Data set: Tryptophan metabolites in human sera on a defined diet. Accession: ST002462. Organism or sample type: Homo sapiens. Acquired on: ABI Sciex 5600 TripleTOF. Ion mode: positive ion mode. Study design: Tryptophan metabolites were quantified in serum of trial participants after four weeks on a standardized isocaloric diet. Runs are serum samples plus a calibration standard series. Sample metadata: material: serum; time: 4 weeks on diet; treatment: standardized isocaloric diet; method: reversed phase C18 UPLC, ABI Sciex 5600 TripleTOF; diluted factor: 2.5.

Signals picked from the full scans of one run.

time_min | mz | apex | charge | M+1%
11.31 | 229.168 | 7.9e2 | - | -
11.31 | 112.965 | 7.9e2 | - | -
11.31 | 217.127 | 7.9e2 | - | -
11.31 | 149.038 | 7.7e2 | - | -
11.31 | 207.159 | 7.7e2 | - | -
11.31 | 124.975 | 7.7e2 | - | -
11.31 | 117.944 | 7.4e2 | - | -
11.35 | 278.202 | 3.1e3 | - | -
11.35 | 407.335 | 2.5e3 | - | -
11.35 | 367.337 | 1.5e3 | 1 | 28
11.42 | 348.255 | 7.2e2 | - | -
11.46 | 367.255 | 9.7e2 | - | -
11.46 | 336.288 | 9.0e2 | - | -
11.50 | 485.291 | 1.8e3 | - | -
11.50 | 311.180 | 1.6e3 | - | -
11.50 | 445.292 | 1.0e3 | - | -
11.58 | 240.221 | 6.9e3 | - | -
11.58 | 356.319 | 1.8e3 | - | -
11.62 | 375.304 | 8.6e3 | 1 | 27
11.62 | 353.318 | 4.6e3 | - | -
11.62 | 441.260 | 2.3e3 | - | -
11.62 | 158.169 | 1.8e3 | - | -
11.62 | 429.298 | 1.3e3 | - | -
11.62 | 401.264 | 9.8e2 | - | -
11.62 | 495.362 | 8.5e2 | - | -
11.62 | 447.306 | 7.2e2 | - | -
11.62 | 269.220 | 6.8e2 | - | -
11.65 | 228.220 | 1.8e4 | 1 | 17
11.65 | 250.204 | 1.7e4 | 1 | 17
11.65 | 211.191 | 3.2e3 | 1 | 24
11.65 | 193.178 | 2.1e3 | - | -
11.65 | 268.217 | 1.9e3 | - | -
11.65 | 310.273 | 1.2e3 | - | -
11.69 | 175.166 | 1.2e3 | 1 | 15
11.69 | 251.153 | 1.0e3 | - | -
11.73 | 355.249 | 1.6e4 | 1 | 24
11.73 | 315.252 | 7.2e3 | 1 | 21
11.73 | 229.168 | 3.0e3 | - | -
11.73 | 257.202 | 1.3e3 | - | -
11.73 | 350.270 | 6.7e2 | - | -
11.73 | 343.250 | 6.7e2 | - | -
11.77 | 421.352 | 1.8e3 | - | -
11.77 | 383.247 | 1.4e3 | 1 | 23
11.77 | 381.355 | 1.0e3 | 1 | 27
11.77 | 336.287 | 9.8e2 | - | -
11.77 | 348.255 | 7.7e2 | - | -
11.81 | 292.220 | 2.6e3 | - | -
11.81 | 429.298 | 1.5e3 | - | -
11.81 | 194.135 | 1.2e3 | - | -
11.81 | 447.310 | 8.8e2 | - | -
11.85 | 145.135 | 1.6e3 | 1 | 12
11.88 | 311.217 | 4.6e4 | 1 | 20
11.88 | 271.219 | 3.1e4 | 1 | 19
11.88 | 185.135 | 1.1e3 | - | -
11.96 | 251.152 | 2.1e3 | - | -
11.96 | 395.296 | 1.0e3 | - | -
12.00 | 336.289 | 1.3e3 | - | -
12.00 | 262.206 | 8.8e2 | - | -
12.04 | 455.278 | 6.0e3 | 1 | 21
12.04 | 338.231 | 4.1e3 | 1 | 19
12.04 | 415.279 | 2.9e3 | - | -
12.04 | 299.172 | 8.7e2 | - | -
12.11 | 443.315 | 3.9e3 | - | -
12.11 | 483.313 | 3.4e3 | - | -
12.11 | 411.246 | 2.5e3 | - | -
12.11 | 315.169 | 9.8e2 | - | -
12.11 | 325.199 | 7.9e2 | - | -
12.15 | 257.202 | 1.4e3 | - | -
12.15 | 309.165 | 1.3e3 | - | -
12.19 | 389.322 | 2.3e4 | 1 | 31
12.19 | 191.125 | 1.2e3 | - | -
12.19 | 403.313 | 1.0e3 | 1 | 28
12.19 | 359.280 | 9.3e2 | - | -
12.27 | 367.337 | 1.1e4 | - | -
12.34 | 254.238 | 2.2e4 | 1 | 20
12.34 | 397.265 | 3.5e3 | 1 | 22
12.34 | 357.267 | 2.1e3 | - | -
12.34 | 435.369 | 1.1e3 | - | -
12.34 | 395.372 | 8.1e2 | - | -
12.38 | 350.294 | 1.4e3 | - | -
12.38 | 217.128 | 8.8e2 | - | -
12.42 | 229.168 | 1.4e4 | - | -
12.42 | 373.316 | 5.0e3 | 1 | 23
12.42 | 385.266 | 3.7e3 | - | -
12.42 | 355.303 | 3.6e3 | - | -
12.42 | 292.220 | 1.9e3 | - | -
12.42 | 251.151 | 1.9e3 | - | -
12.42 | 353.233 | 1.8e3 | - | -
12.42 | 334.272 | 1.6e3 | - | -
12.42 | 257.202 | 1.5e3 | - | -
12.42 | 253.168 | 9.3e2 | - | -
12.42 | 294.276 | 7.1e2 | - | -
12.50 | 242.237 | 1.1e4 | 1 | 18
12.50 | 264.222 | 1.1e4 | 1 | 17
12.50 | 225.208 | 1.4e3 | - | -
12.50 | 207.195 | 1.1e3 | - | -
12.54 | 469.296 | 3.6e3 | 1 | 27
12.54 | 429.298 | 3.2e3 | 1 | 28
12.54 | 387.330 | 1.4e3 | - | -
12.54 | 276.223 | 1.2e3 | - | -
12.54 | 457.332 | 8.5e2 | - | -
12.57 | 325.234 | 2.8e4 | - | -
12.57 | 285.237 | 2.0e4 | 1 | 20
12.57 | 403.339 | 4.8e3 | 1 | 25
12.57 | 381.355 | 2.7e3 | - | -
12.57 | 338.305 | 1.8e3 | - | -
12.57 | 281.203 | 1.3e3 | - | -
12.57 | 203.199 | 1.0e3 | - | -
12.57 | 223.192 | 8.6e2 | - | -
12.65 | 286.174 | 7.2e4 | - | -
12.65 | 308.160 | 1.9e4 | - | -
12.65 | 327.045 | 2.3e3 | - | -
12.65 | 68.016 | 1.3e3 | - | -
12.65 | 368.283 | 8.2e2 | - | -
12.65 | 265.170 | 6.8e2 | - | -
12.69 | 342.317 | 6.6e3 | 2 | 45
12.69 | 339.217 | 5.0e3 | 1 | 18
12.69 | 257.202 | 1.1e3 | - | -
12.73 | 251.154 | 2.7e4 | - | -
12.73 | 311.218 | 2.8e3 | - | -
12.73 | 358.320 | 1.8e3 | - | -
12.77 | 378.284 | 8.8e3 | 1 | 23
12.77 | 483.313 | 8.6e3 | 1 | 32
12.77 | 443.316 | 7.8e3 | 1 | 24
12.77 | 229.168 | 4.6e3 | - | -
12.77 | 411.283 | 4.4e3 | 1 | 29
12.77 | 371.285 | 3.5e3 | - | -
12.80 | 309.163 | 4.0e3 | - | -
12.80 | 241.205 | 3.1e3 | - | -
12.84 | 463.287 | 3.6e4 | - | -
12.84 | 383.284 | 2.5e4 | - | -
12.84 | 344.288 | 5.4e3 | - | -
12.84 | 268.256 | 4.2e3 | - | -
12.84 | 461.361 | 1.4e3 | 1 | 45
12.84 | 471.351 | 7.5e2 | - | -
12.88 | 417.331 | 2.2e3 | - | -
12.88 | 489.373 | 9.0e2 | - | -
12.96 | 417.356 | 7.7e3 | - | -
12.96 | 395.372 | 4.5e3 | 1 | 27
12.96 | 357.343 | 1.7e3 | - | -
12.96 | 356.393 | 1.3e3 | - | -
12.96 | 373.299 | 1.3e3 | - | -
12.96 | 329.268 | 1.0e3 | - | -
13.00 | 296.291 | 1.4e3 | - | -
13.00 | 366.268 | 1.3e3 | - | -
13.00 | 343.322 | 1.2e3 | 2 | 26
13.00 | 239.187 | 1.0e3 | - | -
13.00 | 195.157 | 7.5e2 | - | -
13.03 | 256.254 | 1.8e4 | 1 | 17
13.03 | 497.331 | 1.7e4 | 1 | 27
13.03 | 457.333 | 1.5e4 | 1 | 24
13.03 | 278.239 | 1.4e4 | - | -
13.03 | 339.252 | 9.0e3 | 1 | 19
13.03 | 299.255 | 6.0e3 | - | -
13.03 | 475.345 | 2.6e3 | - | -
13.03 | 492.374 | 1.8e3 | - | -
13.03 | 267.185 | 1.8e3 | - | -
13.03 | 295.222 | 1.5e3 | - | -
13.03 | 239.225 | 1.3e3 | - | -
13.03 | 425.264 | 1.1e3 | - | -
13.03 | 465.301 | 9.8e2 | - | -
13.03 | 221.212 | 8.9e2 | - | -
13.03 | 461.328 | 8.7e2 | - | -
13.07 | 415.260 | 1.8e4 | - | -
13.07 | 437.244 | 1.6e4 | - | -
13.11 | 195.121 | 3.9e3 | 1 | 13
13.11 | 425.302 | 3.7e3 | 1 | 24
13.11 | 336.290 | 3.4e3 | - | -
13.11 | 167.086 | 2.5e3 | - | -
13.11 | 385.303 | 2.0e3 | 1 | 26
13.11 | 314.304 | 1.7e3 | 1 | 22
13.11 | 469.342 | 8.3e2 | - | -
13.11 | 357.844 | 6.9e2 | 2 | 26
13.11 | 291.189 | 6.7e2 | - | -
13.15 | 415.364 | 1.8e3 | 1 | 27
13.15 | 186.204 | 1.3e3 | - | -
13.15 | 334.348 | 9.8e2 | 1 | 29
13.15 | 353.234 | 7.8e2 | - | -
13.19 | 421.269 | 1.3e3 | - | -
13.19 | 369.280 | 1.2e3 | - | -
13.19 | 381.280 | 1.2e3 | - | -
13.19 | 447.329 | 9.0e2 | - | -
13.23 | 339.252 | 1.2e3 | - | -
13.23 | 397.301 | 8.8e2 | 1 | 28
13.23 | 496.398 | 7.6e2 | - | -
13.26 | 380.300 | 2.3e4 | - | -
13.26 | 312.195 | 3.1e3 | - | -
13.30 | 467.316 | 4.7e4 | - | -
13.30 | 427.318 | 2.0e4 | 1 | 30
13.30 | 257.202 | 1.6e4 | - | -
13.30 | 489.363 | 3.1e3 | - | -
13.30 | 490.365 | 1.7e3 | - | -
13.30 | 171.119 | 9.7e2 | - | -
13.34 | 468.362 | 4.1e4 | 1 | 26
13.34 | 423.247 | 2.0e3 | - | -
13.34 | 318.226 | 2.0e3 | 1 | 25
13.34 | 296.327 | 1.3e3 | 1 | 26
13.38 | 475.380 | 1.4e3 | - | -
13.42 | 398.261 | 7.9e3 | 1 | 24
13.42 | 353.270 | 4.6e3 | - | -
13.42 | 476.353 | 2.0e3 | 2 | 37
13.42 | 454.338 | 1.9e3 | 2 | 40
13.42 | 451.366 | 1.9e3 | - | -
13.42 | 275.192 | 1.5e3 | - | -
13.42 | 172.150 | 1.4e3 | - | -
13.42 | 253.207 | 1.3e3 | - | -
13.42 | 155.121 | 1.1e3 | - | -
13.42 | 498.370 | 1.1e3 | 2 | 74
13.42 | 452.366 | 9.3e2 | - | -
13.42 | 443.345 | 8.9e2 | 2 | 40
13.42 | 451.858 | 8.6e2 | - | -
13.42 | 417.333 | 8.2e2 | - | -
13.42 | 281.203 | 8.2e2 | - | -
13.42 | 473.875 | 7.9e2 | 2 | 64
13.42 | 432.355 | 7.9e2 | - | -
13.46 | 270.272 | 2.7e3 | 1 | 24
13.46 | 292.257 | 2.4e3 | - | -
13.49 | 410.305 | 2.3e3 | 2 | 46
13.49 | 432.322 | 1.9e3 | 2 | 52
13.49 | 331.301 | 1.6e3 | 1 | 22
13.49 | 388.290 | 1.6e3 | 2 | 42
13.49 | 429.843 | 1.0e3 | 2 | 41
13.49 | 334.273 | 8.5e2 | - | -
13.49 | 407.827 | 7.0e2 | - | -
13.53 | 487.374 | 3.8e3 | - | -
13.53 | 280.294 | 3.6e3 | - | -
13.53 | 320.291 | 2.6e3 | - | -
13.53 | 413.185 | 1.6e3 | 1 | 26
13.53 | 375.332 | 1.5e3 | - | -
13.53 | 271.235 | 1.5e3 | - | -
13.53 | 415.327 | 1.3e3 | - | -
13.53 | 367.252 | 1.3e3 | - | -
13.53 | 430.939 | 1.2e3 | - | -
13.57 | 494.383 | 2.1e4 | 1 | 25
13.57 | 307.298 | 4.2e3 | 1 | 24
13.57 | 437.264 | 2.9e3 | - | -
13.57 | 56.053 | 1.8e3 | - | -
13.57 | 229.167 | 1.0e3 | - | -
13.57 | 366.273 | 7.7e2 | - | -
13.61 | 411.320 | 2.6e3 | 1 | 35
13.61 | 429.423 | 1.8e3 | 1 | 40
13.69 | 483.362 | 3.7e3 | 1 | 19
13.69 | 453.335 | 3.2e3 | - | -
13.69 | 480.883 | 1.5e3 | 2 | 55
13.69 | 472.369 | 1.3e3 | 2 | 46
13.69 | 334.346 | 1.2e3 | 1 | 15
13.72 | 228.219 | 1.6e4 | 1 | 16
13.72 | 482.381 | 1.5e4 | - | -
13.72 | 408.356 | 1.3e4 | 1 | 29
13.72 | 244.217 | 9.5e3 | 1 | 16
13.72 | 226.204 | 6.5e3 | 1 | 13
13.72 | 221.198 | 3.5e3 | - | -
13.72 | 461.346 | 3.3e3 | 2 | 59
13.72 | 250.205 | 3.3e3 | 1 | 23
13.72 | 439.330 | 2.9e3 | 2 | 43
13.72 | 211.191 | 2.5e3 | 1 | 20
13.72 | 209.175 | 2.1e3 | 1 | 13
13.72 | 362.345 | 2.1e3 | 1 | 35
13.72 | 266.202 | 2.1e3 | 1 | 18
13.72 | 318.276 | 2.0e3 | 1 | 24
13.72 | 227.188 | 1.7e3 | - | -
13.72 | 193.178 | 1.7e3 | 1 | 16
13.72 | 198.205 | 1.6e3 | 1 | 17
13.72 | 431.435 | 1.5e3 | 1 | 30
13.72 | 281.279 | 1.4e3 | 1 | 22
13.72 | 458.868 | 1.4e3 | 2 | 60
13.72 | 450.351 | 1.3e3 | 2 | 40
13.72 | 436.851 | 1.3e3 | 2 | 42
13.72 | 208.191 | 1.2e3 | - | -
13.72 | 465.383 | 1.1e3 | 1 | 34
13.72 | 173.149 | 1.1e3 | - | -
13.72 | 222.204 | 1.0e3 | - | -
13.72 | 191.162 | 9.8e2 | - | -
13.72 | 428.337 | 9.2e2 | - | -
13.72 | 175.165 | 8.8e2 | - | -
13.72 | 257.254 | 8.2e2 | - | -
13.72 | 236.188 | 8.1e2 | - | -
13.72 | 181.176 | 7.9e2 | - | -
13.72 | 249.197 | 7.7e2 | - | -
13.72 | 163.163 | 7.7e2 | - | -
13.72 | 220.190 | 7.6e2 | - | -
13.80 | 478.349 | 1.2e4 | 1 | 19
13.80 | 499.385 | 2.7e3 | - | -
13.84 | 417.314 | 1.4e3 | 2 | 50
13.84 | 397.357 | 1.3e3 | - | -
13.84 | 415.370 | 1.2e3 | - | -
13.88 | 489.398 | 1.4e3 | - | -
13.88 | 395.297 | 1.2e3 | 2 | 37
13.88 | 324.252 | 1.1e3 | - | -
13.88 | 471.345 | 9.2e2 | - | -
13.88 | 451.318 | 9.0e2 | - | -
13.92 | 369.394 | 3.2e4 | 1 | 32
13.95 | 496.397 | 6.5e4 | 1 | 39
13.95 | 296.291 | 2.4e3 | 1 | 22
13.95 | 277.246 | 2.3e3 | - | -
13.95 | 490.872 | 1.7e3 | - | -
13.95 | 295.258 | 1.6e3 | - | -
13.95 | 487.892 | 1.5e3 | 2 | 55
13.99 | 239.189 | 8.6e2 | - | -
14.03 | 431.365 | 6.5e3 | 1 | 28
14.03 | 468.355 | 3.6e3 | 2 | 48
14.03 | 465.876 | 1.6e3 | 2 | 49
14.03 | 457.362 | 1.6e3 | 2 | 34
14.03 | 235.193 | 1.1e3 | 1 | 26
14.07 | 451.284 | 5.4e3 | - | -
14.07 | 429.299 | 4.0e3 | - | -
14.07 | 279.262 | 9.3e2 | 1 | 19
14.07 | 293.241 | 7.4e2 | - | -
14.11 | 446.338 | 2.5e3 | 2 | 47
14.11 | 67.033 | 9.4e2 | - | -
14.11 | 443.860 | 8.6e2 | 1 | 18
14.11 | 435.347 | 8.4e2 | 2 | 44
14.15 | 496.397 | 1.7e5 | - | -
14.15 | 497.400 | 1.4e5 | 1 | 4
14.15 | 454.344 | 2.8e3 | - | -
14.15 | 478.385 | 2.3e3 | - | -
14.18 | 267.677 | 1.7e3 | - | -
14.22 | 320.292 | 4.3e3 | - | -
14.22 | 424.323 | 1.9e3 | 2 | 57
14.22 | 365.178 | 1.8e3 | - | -
14.22 | 432.319 | 1.5e3 | - | -
14.22 | 410.304 | 1.1e3 | 2 | 51
14.22 | 357.302 | 1.1e3 | - | -
14.22 | 269.238 | 6.9e2 | - | -
14.22 | 313.270 | 6.8e2 | - | -
14.26 | 281.278 | 1.6e3 | 1 | 19
14.26 | 318.276 | 1.2e3 | - | -
14.26 | 401.334 | 1.2e3 | 1 | 25
14.26 | 445.365 | 1.2e3 | - | -
14.26 | 402.307 | 1.1e3 | 2 | 59
14.30 | 421.281 | 1.2e3 | - | -
14.30 | 321.290 | 7.1e2 | - | -
14.34 | 335.163 | 1.5e4 | - | -
14.34 | 313.178 | 2.4e3 | - | -
14.34 | 205.107 | 2.2e3 | - | -
14.34 | 149.037 | 2.2e3 | - | -
14.34 | 303.266 | 1.2e3 | - | -
14.34 | 91.061 | 1.1e3 | - | -
14.34 | 475.393 | 8.5e2 | - | -
14.38 | 480.365 | 4.0e3 | - | -
14.38 | 497.881 | 1.4e3 | 2 | 35
14.38 | 487.394 | 9.2e2 | - | -
14.38 | 494.900 | 9.2e2 | 2 | 78
14.38 | 486.385 | 9.0e2 | 2 | 67
14.38 | 219.196 | 8.4e2 | 1 | 22
14.41 | 284.325 | 8.7e4 | 1 | 21
14.41 | 280.686 | 1.5e3 | - | -
14.41 | 438.347 | 1.1e3 | 1 | 47
14.45 | 482.417 | 9.6e3 | - | -
14.45 | 320.292 | 7.8e3 | - | -
14.45 | 298.307 | 4.5e3 | 1 | 27
14.45 | 263.265 | 7.1e2 | 1 | 28
14.49 | 301.174 | 4.3e3 | 1 | 19
14.49 | 475.362 | 1.7e3 | 2 | 42
14.49 | 223.192 | 1.2e3 | 1 | 15
14.49 | 393.265 | 7.4e2 | - | -
14.49 | 279.189 | 6.9e2 | 1 | 19
14.53 | 463.287 | 1.1e4 | - | -
14.53 | 280.294 | 3.3e3 | 1 | 26
14.57 | 297.276 | 8.4e2 | - | -
14.61 | 413.314 | 5.7e3 | - | -
14.61 | 395.266 | 9.8e2 | 1 | 29
14.64 | 257.275 | 3.1e3 | 1 | 19
14.64 | 254.238 | 1.7e3 | - | -
14.64 | 228.219 | 1.1e3 | - | -
14.64 | 226.203 | 9.0e2 | - | -
14.68 | 350.270 | 2.2e3 | - | -
14.68 | 469.385 | 7.4e2 | 1 | 32
14.72 | 214.202 | 8.2e3 | - | -
14.72 | 195.157 | 2.0e3 | - | -
14.76 | 200.184 | 1.9e3 | - | -
14.76 | 447.398 | 1.9e3 | - | -
14.76 | 222.170 | 1.3e3 | - | -
14.80 | 479.318 | 8.4e3 | 1 | 22
14.80 | 457.334 | 4.2e3 | 1 | 27
14.87 | 214.202 | 1.3e4 | 1 | 12
14.87 | 228.255 | 2.7e3 | - | -
14.87 | 213.170 | 1.7e3 | - | -
14.87 | 179.160 | 1.7e3 | - | -
14.87 | 186.167 | 1.3e3 | - | -
14.91 | 207.180 | 7.1e3 | - | -
14.91 | 230.199 | 5.4e3 | - | -
14.91 | 236.186 | 5.1e3 | - | -
14.91 | 451.217 | 3.4e3 | 1 | 27
14.91 | 252.184 | 3.1e3 | - | -
14.91 | 197.173 | 3.1e3 | - | -
14.91 | 473.202 | 1.3e3 | - | -
14.91 | 206.172 | 1.2e3 | - | -
14.91 | 149.146 | 8.2e2 | - | -
14.91 | 161.147 | 7.4e2 | - | -
14.99 | 352.285 | 4.8e4 | 1 | 23
14.99 | 194.135 | 7.8e3 | - | -
14.99 | 306.274 | 6.9e3 | 1 | 21
14.99 | 172.150 | 6.5e3 | - | -
14.99 | 165.128 | 5.8e3 | - | -
14.99 | 170.134 | 5.4e3 | - | -
14.99 | 155.121 | 4.3e3 | - | -
14.99 | 312.288 | 4.0e3 | - | -
14.99 | 153.105 | 3.8e3 | - | -
14.99 | 200.185 | 2.8e3 | - | -
